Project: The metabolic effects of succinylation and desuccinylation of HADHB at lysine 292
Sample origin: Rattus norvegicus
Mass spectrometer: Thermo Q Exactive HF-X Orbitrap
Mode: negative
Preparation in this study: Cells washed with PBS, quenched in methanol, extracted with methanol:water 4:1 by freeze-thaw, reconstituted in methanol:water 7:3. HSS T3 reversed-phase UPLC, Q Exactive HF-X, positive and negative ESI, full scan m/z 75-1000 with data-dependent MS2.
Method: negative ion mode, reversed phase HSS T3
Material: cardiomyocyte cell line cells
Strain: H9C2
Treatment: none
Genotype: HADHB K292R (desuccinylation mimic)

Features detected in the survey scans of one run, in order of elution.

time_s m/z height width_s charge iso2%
90 116.0422 5.1e6 16 1 -
90 118.9682 2.5e6 24 - -
90 485.0918 1.2e6 7 - -
90 236.9308 1.1e6 18 - -
90 424.9756 1.1e6 48 - -
90 115.0483 6.5e5 10 - -
90 266.0895 5.8e5 13 - -
90 199.8043 5.0e5 16 - -
90 387.0269 4.7e5 4 - -
91 302.0650 3.3e6 8 - -
91 401.1114 1.1e6 10 - -
91 238.8996 6.6e5 7 - -
91 174.9458 6.2e5 49 - -
91 463.9980 5.0e5 7 - -
91 478.8206 4.4e5 6 - -
92 326.1094 2.2e6 20 - -
92 169.0609 7.1e5 17 - -
92 404.9977 5.9e5 31 - -
92 157.0611 5.4e5 5 - -
92 256.8761 4.4e5 8 - -
92 376.1180 1.9e6 14 - -
92 304.0631 1.1e6 10 - -
92 158.1258 6.4e5 15 - -
93 197.0424 9.1e5 13 - -
93 147.0652 7.0e5 31 - -
93 108.9009 5.8e5 11 - -
93 172.9978 5.5e5 13 - -
93 116.9323 5.5e5 18 - -
93 234.9985 5.5e5 11 - -
93 364.0659 4.7e5 5 - -
94 151.0423 2.9e6 8 - -
94 97.0285 8.7e5 54 - -
94 213.0167 6.1e5 7 - -
94 199.0968 5.5e5 7 - -
94 236.8656 5.4e5 13 - -
94 245.1141 4.7e5 10 - -
95 305.0679 3.0e6 13 2 -
95 142.0501 1.4e6 307 - -
95 88.9869 8.7e5 30 - -
95 324.9608 8.6e5 8 - -
95 159.0290 1.3e6 139 - -
95 215.9816 1.2e6 13 - -
95 160.8917 5.0e5 19 - -
95 91.0274 4.2e5 7 - -
96 327.9343 1.5e6 14 - -
96 159.8930 6.6e5 12 - -
96 208.1138 6.1e5 15 - -
96 170.8320 4.5e5 7 - -
97 112.9409 5.1e5 17 - -
97 223.0295 4.7e5 7 - -
97 97.2192 4.7e5 10 - -
97 94.9798 4.4e5 4 - -
98 129.0908 1.0e6 25 - -
98 253.0315 6.7e5 10 - -
98 94.0287 6.6e5 20 - -
98 137.0716 4.2e5 4 - -
98 100.0392 4.2e5 4 - -
98 158.9248 4.2e5 7 - -
98 621.9744 6.8e5 10 - -
98 136.0507 5.5e5 17 - -
98 386.0353 5.2e5 10 - -
99 240.4842 1.1e6 29 - -
99 283.9549 6.6e5 16 - -
99 119.9459 6.0e5 22 - -
99 287.9937 4.3e5 5 - -
99 236.8650 4.1e5 5 - -
100 118.9257 5.9e5 30 - -
101 122.0316 5.8e5 15 - -
101 186.8646 5.1e5 20 - -
101 141.0289 4.2e5 5 - -
102 309.4573 7.1e5 16 - -
102 121.0384 7.0e5 28 - -
102 181.0698 6.0e5 26 - -
102 158.9379 4.7e5 12 - -
102 248.1136 4.3e5 8 - -
102 257.2382 4.1e5 11 - -
104 191.0553 8.8e5 31 - -
104 199.0185 6.2e5 27 - -
104 131.0338 3.4e6 63 - -
104 140.0343 6.2e5 49 - -
104 170.9011 6.0e5 36 - -
104 108.9008 5.8e5 34 - -
104 152.8828 5.6e5 8 - -
104 338.0320 5.4e5 10 - -
104 164.0357 4.7e5 10 - -
105 113.0234 3.6e6 282 - -
105 366.0320 1.5e6 19 - -
105 723.9747 1.3e6 8 - -
105 157.0131 1.0e6 7 - -
105 361.4854 9.4e5 13 - -
105 136.0505 7.7e5 5 - -
105 246.0891 5.8e5 10 - -
105 154.0501 4.9e5 31 - -
106 200.0469 3.0e6 10 - -
106 214.0710 2.0e6 5 - -
106 114.0186 1.6e6 40 - -
106 276.0853 1.4e6 10 - -
106 198.0765 1.1e6 9 - -
106 89.9948 1.1e6 36 - -
106 96.0081 1.0e6 16 - -
106 92.0242 1.0e6 18 - -
106 284.0904 7.6e5 7 - -
106 378.1345 7.4e5 13 - -
106 695.0208 6.4e5 7 - -
106 238.0035 6.1e5 8 - -
106 126.0185 5.9e5 41 - -
107 180.0659 4.4e6 8 - -
107 196.0603 2.0e6 6 - -
107 102.0186 1.6e6 49 - -
107 113.0343 1.4e6 14 - -
107 95.0240 1.3e6 51 - -
107 85.0031 1.3e6 11 - -
107 538.1962 1.1e6 7 - -
107 84.0080 1.1e6 10 - -
107 86.0236 1.1e6 50 - -
107 88.0030 1.0e6 61 - -
107 100.0030 9.9e5 52 - -
107 97.0396 9.6e5 80 - -
107 118.0651 6.6e5 7 - -
107 367.1057 6.4e5 6 - -
107 82.0286 5.9e5 35 - -
107 169.0497 5.7e5 29 - -
107 162.0547 5.2e5 8 - -
107 329.1493 2.5e6 8 1 -
107 75.0078 2.3e6 39 - -
107 471.0885 2.2e6 8 1 -
107 433.1362 1.2e6 8 - -
107 409.0894 1.2e6 7 - -
107 538.1895 1.1e6 7 - -
107 202.0444 1.1e6 10 - -
107 279.9878 7.8e5 10 - -
107 411.0869 5.7e5 7 - -
107 100.0392 4.8e5 19 - -
108 116.0342 2.5e6 110 - -
108 341.9885 2.1e6 13 - -
108 164.6223 8.6e5 7 - -
108 304.0326 8.2e5 18 - -
108 163.5214 8.1e5 7 - -
108 154.0612 6.6e5 16 - -
108 434.1342 6.0e5 6 - -
108 612.1427 5.9e5 9 - -
108 271.4473 5.5e5 27 - -
108 405.1638 5.3e5 5 - -
108 270.8452 5.2e5 11 - -
108 249.0492 4.7e5 3 - -
108 201.0514 4.6e5 7 - -
108 328.0580 4.6e5 17 - -
109 328.0779 1.5e6 16 - -
109 300.0023 9.0e5 9 - -
109 343.9855 7.8e5 16 - -
109 91.0280 5.9e5 15 - -
109 377.0326 5.7e5 15 - -
109 289.9442 5.6e5 10 - -
109 158.1257 4.9e5 12 - -
109 156.0289 4.7e5 37 - -
109 255.0832 4.5e5 6 - -
109 150.8855 4.4e5 23 - -
109 293.0540 1.1e6 7 - -
109 122.0315 6.7e5 7 - -
109 145.0860 6.4e5 48 - -
109 108.0193 5.5e5 37 - -
109 281.9856 4.9e5 11 - -
109 199.0184 4.6e5 5 - -
110 94.9894 6.1e5 74 - -
110 134.8934 4.7e5 19 - -
111 309.4579 6.9e5 21 - -
111 89.0297 5.2e5 9 - -
112 99.0078 2.1e6 90 - -
112 223.0295 5.5e5 9 - -
112 175.0132 5.2e5 6 - -
112 130.0579 4.5e5 12 - -
113 210.9092 5.8e5 20 - -
113 146.9647 5.2e5 9 - -
113 595.8897 4.7e5 10 - -
113 640.9048 4.6e5 11 - -
114 147.0111 1.8e6 17 - -
114 150.0552 4.8e5 9 - -
114 94.9798 4.7e5 11 - -
114 87.0109 4.5e5 23 - -
114 186.8643 4.5e5 5 - -
114 410.0803 4.4e5 7 - -
115 142.0193 2.2e6 52 - -
115 618.9217 9.1e5 34 - -
115 208.9300 7.8e5 22 - -
115 258.9134 6.4e5 10 - -
115 279.2318 4.7e5 13 - -
115 527.9702 1.9e6 40 - -
115 199.0583 1.1e6 10 - -
115 282.9557 1.0e6 12 - -
115 236.9308 7.5e5 22 - -
115 237.0143 5.2e5 7 - -
115 217.0278 4.6e5 22 - -
115 160.0605 4.6e5 11 - -
115 148.0426 4.5e5 5 - -
116 283.4540 3.1e6 57 2 -
116 223.0182 2.8e6 25 - -
116 394.0733 2.4e6 11 - -
116 265.0934 2.2e6 7 - -
116 567.9168 1.4e6 37 - -
116 576.9081 1.2e6 26 - -
